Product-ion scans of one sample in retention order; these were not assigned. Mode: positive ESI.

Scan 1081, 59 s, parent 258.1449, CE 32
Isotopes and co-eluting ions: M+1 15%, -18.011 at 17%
84.0447[13]|84.0809[69]|104.1071[100]|112.0759[10]|124.9999[13]|129.1024[21]|130.0508[7]|130.0860[6]|147.0764[6]|170.0813[13]|184.0660[14]|187.1078[13]|240.1257[18]|241.1191[28]

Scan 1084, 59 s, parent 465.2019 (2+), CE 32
84.0808[24]|102.0553[8]|110.0714[81]|129.1026[30]|159.0765[11]|187.0712[13]|195.0849[14]|217.0818[7]|412.6805[10]|439.1582[7]|456.1960[6]|465.2039[100]|491.2464[6]|510.2021[7]

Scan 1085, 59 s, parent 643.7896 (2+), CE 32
110.0714[21]|129.1020[7]|159.0763[10]|253.0931[6]|436.2235[8]|586.2805[4]|591.2719[6]|591.7686[4]|619.3505[6]|634.7837[5]|635.2847[8]|643.7899[100]|734.3807[6]|871.4447[4]

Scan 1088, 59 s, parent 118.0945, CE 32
55.0547[9]|72.0809[100]

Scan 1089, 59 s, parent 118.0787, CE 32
55.0546[8]|72.0809[100]

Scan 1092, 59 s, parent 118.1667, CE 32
55.0546[9]|72.0809[100]|73.0844[3]

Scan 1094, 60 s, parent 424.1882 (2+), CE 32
84.0443[17]|84.0809[33]|102.0541[9]|110.0714[69]|129.1023[34]|167.0916[10]|195.0859[15]|230.6252[9]|276.1559[8]|350.6606[20]|378.1424[14]|415.1826[12]|424.1882[100]|544.2321[13]

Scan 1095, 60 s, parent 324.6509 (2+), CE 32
55.0546[8]|72.0809[100]|84.0810[11]|102.0550[8]|129.1024[47]|186.1239[15]|201.1235[25]|221.1035[6]|229.1179[10]|234.1087[11]|249.0989[6]|419.2240[22]|530.2593[6]|548.2665[12]

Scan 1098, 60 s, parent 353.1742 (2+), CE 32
74.0601[84]|84.0445[49]|84.0808[28]|102.0547[19]|129.1024[100]|130.0502[18]|140.0707[32]|147.0769[21]|168.0657[19]|185.0922[17]|203.1027[74]|231.0977[31]|240.1341[32]|475.2523[46]

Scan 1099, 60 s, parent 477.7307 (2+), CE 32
110.0714[100]|129.1021[6]|136.0753[4]|138.0662[4]|195.0876[14]|319.1406[9]|373.1961[8]|387.1925[17]|387.6948[6]|396.1991[10]|468.7322[6]|469.2204[4]|477.7309[92]|636.3234[6]

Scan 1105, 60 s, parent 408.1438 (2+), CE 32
84.0445[9]|88.0392[25]|99.0549[10]|110.0715[46]|141.0660[15]|159.0764[100]|187.0713[28]|204.1235[39]|205.1266[24]|253.0942[20]|368.1201[10]|399.1577[10]|514.1873[7]|629.2153[16]

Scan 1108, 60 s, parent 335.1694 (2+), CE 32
72.0809[28]|84.0448[7]|102.0552[6]|110.0715[76]|129.1024[7]|156.0771[42]|239.1513[16]|241.1310[6]|256.1764[6]|312.1670[14]|335.1703[100]|385.2171[6]|486.2668[11]|514.2611[10]

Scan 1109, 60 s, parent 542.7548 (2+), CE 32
84.0445[42]|84.0809[33]|101.0710[24]|110.0714[47]|129.1023[56]|195.0770[12]|212.1033[13]|218.1502[17]|240.0973[14]|241.0817[14]|533.7501[59]|534.2439[100]|534.7422[33]|542.7552[58]

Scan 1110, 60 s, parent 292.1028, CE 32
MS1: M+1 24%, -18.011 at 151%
60.0449[23]|84.0446[23]|103.0393[27]|110.0724[26]|121.0285[71]|126.0549[26]|167.0340[65]|172.0610[24]|177.9568[35]|197.0448[49]|214.0708[33]|232.0814[34]|274.0929[77]|292.0996[100]

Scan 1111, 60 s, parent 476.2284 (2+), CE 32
70.0652[5]|102.0551[5]|112.0871[4]|129.0670[4]|129.1021[9]|130.1060[3]|138.0549[4]|147.0768[9]|175.0727[4]|175.1190[9]|241.1382[3]|458.2375[3]|467.2249[4]|476.2335[100]

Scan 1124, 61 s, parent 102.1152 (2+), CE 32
56.0498[28]|57.0576[24]|58.0654[37]|60.0447[73]|71.0730[100]|71.5748[8]|72.0809[50]|84.0444[12]|84.0806[19]|84.9598[59]|85.0285[39]|85.0887[46]|87.0680[27]|112.1122[35]

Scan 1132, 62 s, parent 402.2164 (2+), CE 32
84.0446[17]|84.0808[50]|88.0392[14]|101.0709[7]|110.0716[22]|129.1024[100]|159.0765[19]|187.1089[16]|204.1344[16]|240.1345[28]|355.1613[9]|393.2108[62]|393.7120[24]|508.7376[12]

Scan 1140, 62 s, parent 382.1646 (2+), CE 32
56.0498[16]|70.0651[6]|74.0601[100]|84.0445[35]|110.0716[23]|134.0448[19]|156.0773[18]|245.0782[8]|260.1282[7]|272.1371[8]|373.1710[10]|373.6545[14]|645.2436[11]|662.2728[16]

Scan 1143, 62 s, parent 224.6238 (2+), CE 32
72.0809[42]|84.0809[52]|88.0394[23]|127.0870[33]|129.1022[61]|130.0865[27]|142.0867[21]|147.1129[37]|152.0704[24]|187.1081[95]|207.0336[26]|208.0331[43]|227.0415[100]|234.1448[66]

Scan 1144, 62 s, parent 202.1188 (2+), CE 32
60.0558[8]|70.0652[10]|72.0809[34]|84.0445[83]|116.0706[20]|137.5976[9]|138.0918[7]|158.0923[11]|173.9730[21]|175.1192[100]|176.1212[6]|183.1131[56]|184.9657[7]|274.1873[48]

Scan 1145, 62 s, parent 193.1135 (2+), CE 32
56.9651[19]|72.0809[26]|84.0445[49]|84.9598[72]|100.9911[77]|102.9693[13]|128.9861[100]|146.9966[97]|164.9711[16]|165.0071[84]|174.9916[89]|175.1191[52]|183.1132[22]|274.1876[20]

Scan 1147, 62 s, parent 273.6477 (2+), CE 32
72.0809[27]|84.0808[8]|121.0286[8]|129.1024[100]|130.1059[5]|157.0976[9]|167.0342[7]|175.1186[5]|197.0448[5]|239.1504[13]|240.1339[13]|372.1884[11]|373.1733[14]|390.1995[6]

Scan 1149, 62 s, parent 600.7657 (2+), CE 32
84.0810[5]|110.0714[25]|159.0768[12]|187.0711[6]|204.0865[5]|253.0936[4]|392.7072[8]|450.2224[5]|532.3171[5]|536.7206[7]|591.7637[6]|592.2549[7]|600.7672[100]|647.3503[5]

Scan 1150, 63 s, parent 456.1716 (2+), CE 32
84.0442[4]|85.0285[9]|91.0391[7]|96.0446[4]|97.0284[5]|126.0552[22]|138.0549[100]|139.0580[5]|144.0653[9]|168.0656[45]|186.0762[14]|204.0865[44]|366.1395[32]|367.1450[4]

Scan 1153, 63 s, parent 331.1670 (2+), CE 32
70.0653[18]|84.0445[27]|90.0552[7]|102.0551[12]|115.0864[7]|116.0708[4]|158.0918[4]|202.1244[12]|247.1390[8]|266.6451[12]|292.6362[6]|322.1612[24]|322.6575[14]|331.1665[100]

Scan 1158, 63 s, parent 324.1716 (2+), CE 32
72.0809[74]|84.0446[21]|84.0811[20]|87.0559[18]|110.0717[32]|129.1025[44]|133.9662[49]|151.9768[41]|177.9923[100]|179.9715[41]|201.1221[17]|205.9874[100]|233.9830[57]|304.1607[17]

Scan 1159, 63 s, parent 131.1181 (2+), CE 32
55.0183[4]|83.0072[13]|84.0807[4]|85.0845[6]|86.0965[12]|88.0756[6]|90.0553[4]|92.0126[8]|100.9912[4]|110.9752[7]|128.9862[10]|131.1181[100]|146.9971[7]|165.0071[6]

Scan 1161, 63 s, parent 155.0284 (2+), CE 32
55.0182[31]|56.9649[17]|74.0019[52]|83.0072[76]|92.0121[21]|96.0151[15]|100.9916[40]|110.0127[63]|110.9756[41]|119.0181[44]|128.9862[100]|146.9964[57]|165.0073[16]|201.0071[71]

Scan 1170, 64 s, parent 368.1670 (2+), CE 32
60.0447[100]|115.0503[36]|138.0551[49]|157.0611[46]|168.0656[30]|175.1191[55]|185.0564[31]|202.0830[51]|204.0868[62]|304.1617[70]|350.6508[39]|359.1602[35]|359.6555[41]|534.2522[60]

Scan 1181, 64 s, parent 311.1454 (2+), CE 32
60.0446[81]|70.0654[26]|84.0447[53]|84.0811[50]|110.0711[54]|116.0708[100]|143.0811[52]|161.0925[58]|171.0771[25]|175.1192[61]|189.0875[30]|302.1397[29]|304.1617[72]|433.2035[90]

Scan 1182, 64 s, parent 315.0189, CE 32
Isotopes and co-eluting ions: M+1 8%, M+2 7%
84.0441[3]|84.0809[5]|110.0712[2]|129.1022[4]|142.9819[33]|168.9975[9]|170.9768[100]|188.9874[49]|215.0031[54]|242.9978[68]|315.0200[3]

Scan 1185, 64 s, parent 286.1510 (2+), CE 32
70.0653[7]|84.0445[4]|112.0873[5]|115.0867[4]|116.0708[12]|129.1020[3]|154.0613[7]|158.0927[3]|175.1196[3]|227.1029[7]|252.0970[4]|268.1405[2]|269.1243[6]|286.1511[100]

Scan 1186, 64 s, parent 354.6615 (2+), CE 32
60.0446[100]|84.0444[65]|102.0550[68]|130.0500[52]|147.0770[32]|148.0605[91]|227.1144[24]|331.1726[22]|345.6536[21]|354.6612[29]|533.2656[17]|534.2527[19]|561.2621[38]|621.2847[22]

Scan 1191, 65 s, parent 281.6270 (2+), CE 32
84.0445[74]|102.0549[16]|116.9635[20]|130.0499[31]|175.1191[31]|188.9839[26]|199.0953[26]|208.1004[35]|273.1146[20]|286.1502[19]|299.0614[100]|300.0614[27]|304.1620[26]|433.2040[17]

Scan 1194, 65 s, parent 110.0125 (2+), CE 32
55.0182[13]|55.0545[13]|56.9651[33]|67.0544[12]|68.0495[12]|68.9972[27]|82.0370[9]|82.0650[80]|83.0070[9]|83.0603[100]|93.0449[51]|100.9910[16]|128.9870[38]|146.9964[16]

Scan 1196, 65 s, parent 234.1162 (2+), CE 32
89.9399[8]|115.9554[39]|116.9634[38]|133.9661[100]|134.9740[5]|151.9767[52]|160.9897[19]|161.9610[28]|177.9924[85]|179.9716[55]|188.9839[12]|202.5995[6]|205.9853[19]|225.6032[13]

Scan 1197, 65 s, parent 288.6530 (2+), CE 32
60.0449[19]|70.0647[17]|84.0445[85]|84.0809[100]|101.0703[15]|102.0554[22]|129.1021[23]|130.0499[82]|147.0754[26]|175.1190[22]|199.0701[22]|244.1271[18]|343.1994[20]|412.2118[15]

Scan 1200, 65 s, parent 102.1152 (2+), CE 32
56.0498[74]|57.0576[22]|58.0653[33]|60.0446[58]|71.0730[100]|72.0809[43]|74.0235[24]|74.0601[13]|84.0444[16]|84.0807[14]|85.0285[38]|85.0887[38]|87.0681[20]|112.1121[34]

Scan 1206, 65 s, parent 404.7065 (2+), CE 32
84.0445[11]|84.0807[9]|110.0715[58]|129.1026[12]|197.1035[5]|240.1470[4]|284.6696[18]|360.1768[10]|369.1882[13]|378.1388[7]|395.7019[7]|396.1958[6]|404.7068[100]|431.2736[17]

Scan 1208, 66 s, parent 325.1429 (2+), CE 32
84.0445[38]|88.0393[50]|97.0284[44]|116.0707[22]|126.0551[30]|144.0656[100]|158.0926[24]|175.1191[74]|189.0870[84]|217.0818[26]|304.1613[82]|316.1361[24]|415.1933[26]|433.2039[100]

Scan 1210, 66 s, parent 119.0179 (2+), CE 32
56.0500[21]|56.9424[20]|72.0809[33]|72.9376[14]|73.0289[14]|73.0844[100]|74.0601[49]|74.9531[17]|83.0071[31]|92.0127[13]|101.1157[18]|110.9756[45]|128.9859[28]|146.9973[14]

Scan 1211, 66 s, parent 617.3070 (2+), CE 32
101.0713[8]|102.0553[13]|129.1023[53]|130.0503[13]|140.0710[12]|147.0768[13]|184.1074[9]|186.1246[11]|234.1091[14]|419.2263[8]|608.3055[52]|608.7965[80]|609.2904[27]|617.3085[100]

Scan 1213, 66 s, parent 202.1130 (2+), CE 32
56.0498[10]|84.0444[35]|84.0808[29]|128.1071[12]|129.1025[19]|129.1382[10]|130.9816[11]|138.0919[13]|155.9636[11]|156.1021[32]|156.9977[20]|173.9730[100]|184.0970[10]|258.1463[16]

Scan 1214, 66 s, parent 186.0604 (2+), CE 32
73.0284[8]|84.0445[10]|97.0287[9]|126.0552[39]|136.0619[100]|138.0550[34]|144.0658[22]|147.5370[8]|154.5443[7]|163.0575[26]|168.0657[10]|177.5471[28]|178.0748[12]|282.0652[7]

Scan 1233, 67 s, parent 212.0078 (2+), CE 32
92.9915[19]|101.9969[24]|125.0004[36]|134.0048[49]|135.0020[43]|140.9857[21]|144.0073[38]|147.9918[58]|149.9891[17]|156.9970[81]|158.9951[35]|179.9997[100]|189.0044[13]|248.9911[16]

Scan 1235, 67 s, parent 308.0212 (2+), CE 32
125.0007[11]|129.0182[16]|134.0048[9]|135.0020[13]|144.0074[14]|147.9918[18]|156.9943[18]|158.9951[9]|167.0102[13]|179.9997[76]|181.9973[15]|189.0051[57]|212.0078[100]|212.5094[10]

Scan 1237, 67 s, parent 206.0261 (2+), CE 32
51.7107[13]|84.0815[11]|86.5621[12]|101.9978[16]|111.0023[17]|129.0017[50]|130.0869[15]|130.9964[14]|138.0075[100]|188.1007[25]|279.4616[16]

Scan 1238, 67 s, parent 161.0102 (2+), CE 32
57.0340[8]|68.9975[9]|69.0338[13]|97.0285[23]|99.0078[18]|101.0235[100]|101.9966[10]|111.0069[10]|113.0236[39]|115.0393[12]|119.0345[12]|125.0235[11]|129.0188[16]|143.0335[57]

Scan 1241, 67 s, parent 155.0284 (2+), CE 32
55.4679[27]|62.0313[23]|70.0642[27]|85.0756[48]|86.0597[100]|109.0403[45]|109.0640[29]|109.1020[36]|110.0713[99]|111.9006[29]|138.0179[25]|138.0617[23]|204.6778[27]|222.4531[28]

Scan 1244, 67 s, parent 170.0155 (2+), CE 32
56.0497[3]|68.9973[10]|79.0541[2]|111.0078[53]|125.0233[5]|127.0390[8]|139.0027[100]|141.0547[10]|153.0198[4]|153.0546[27]|157.0131[12]

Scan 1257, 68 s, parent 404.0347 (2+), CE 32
129.0184[10]|135.0023[7]|144.0078[7]|147.0286[7]|147.9909[6]|156.9931[7]|175.0230[8]|179.9999[38]|181.9978[6]|189.0053[29]|212.0080[100]|212.5098[10]|248.9934[5]|423.0104[6]

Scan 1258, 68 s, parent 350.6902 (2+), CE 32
84.0445[22]|84.0808[26]|102.0547[9]|126.0558[11]|129.0185[8]|129.1024[51]|130.0501[12]|138.0545[10]|147.0766[15]|197.1023[8]|204.0866[11]|342.1772[9]|350.6903[100]|461.2473[25]

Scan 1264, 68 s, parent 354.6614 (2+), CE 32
60.0447[100]|84.0445[75]|102.0552[69]|129.0657[46]|147.0768[79]|175.0718[43]|175.1198[67]|233.0444[42]|258.6250[44]|293.1353[64]|304.1633[60]|336.6498[41]|433.2044[60]|534.2500[61]

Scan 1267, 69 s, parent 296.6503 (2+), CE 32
72.0809[24]|84.0809[12]|127.0865[16]|129.1023[69]|133.0609[25]|136.0758[100]|142.0862[16]|187.1077[97]|216.1349[28]|265.0197[12]|279.1021[10]|281.0509[46]|299.0619[88]|378.1979[41]

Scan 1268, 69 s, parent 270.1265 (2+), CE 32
84.0809[10]|91.0543[10]|119.0492[16]|129.1023[36]|136.0758[100]|137.0791[7]|147.0438[5]|198.1239[10]|226.1190[14]|244.1290[14]|261.1563[4]|358.1731[3]|359.1568[5]|376.1827[15]

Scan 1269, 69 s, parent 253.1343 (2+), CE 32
61.0399[100]|72.0809[9]|84.0807[4]|88.0398[4]|110.0723[4]|127.0870[6]|129.1023[29]|142.0865[5]|152.0703[4]|187.1081[25]|204.1362[3]|216.1350[8]|235.6156[4]|291.1660[14]

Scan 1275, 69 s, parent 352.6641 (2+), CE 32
70.0654[29]|84.0444[30]|120.0114[20]|122.0272[19]|129.1024[60]|173.0561[27]|186.0409[24]|186.1240[21]|223.1246[22]|231.0437[100]|233.0590[75]|260.0877[24]|289.0312[53]|445.2414[47]

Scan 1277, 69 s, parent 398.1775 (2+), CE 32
60.0447[72]|84.0445[23]|102.0551[60]|129.0660[42]|147.0767[100]|157.0612[24]|175.0716[55]|175.1192[42]|293.1349[22]|302.1406[37]|304.1620[38]|433.2032[25]|534.2520[29]|621.2834[49]

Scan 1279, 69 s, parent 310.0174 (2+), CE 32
72.0809[44]|84.0809[64]|118.0864[100]|129.0182[9]|129.1023[26]|147.1133[10]|149.9888[7]|158.9942[9]|181.5019[7]|181.9965[28]|191.0023[18]|213.5103[11]|214.0048[34]|293.1483[10]

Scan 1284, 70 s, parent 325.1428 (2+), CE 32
82.0648[21]|84.0444[15]|88.0390[19]|97.0285[100]|100.0761[30]|110.0717[67]|136.0757[42]|144.0651[32]|175.1194[20]|189.0873[29]|304.1598[28]|307.1409[26]|316.1446[26]|433.2010[33]

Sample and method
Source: Homo sapiens
MS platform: Thermo Q Exactive HF-X Orbitrap
Preparation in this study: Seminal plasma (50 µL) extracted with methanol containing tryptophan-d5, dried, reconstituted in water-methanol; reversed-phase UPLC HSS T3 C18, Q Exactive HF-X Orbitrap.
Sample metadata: birth outcome: Live birth; material: seminal plasma; clinical group: low semen quality; seminal quality: LSQ
Data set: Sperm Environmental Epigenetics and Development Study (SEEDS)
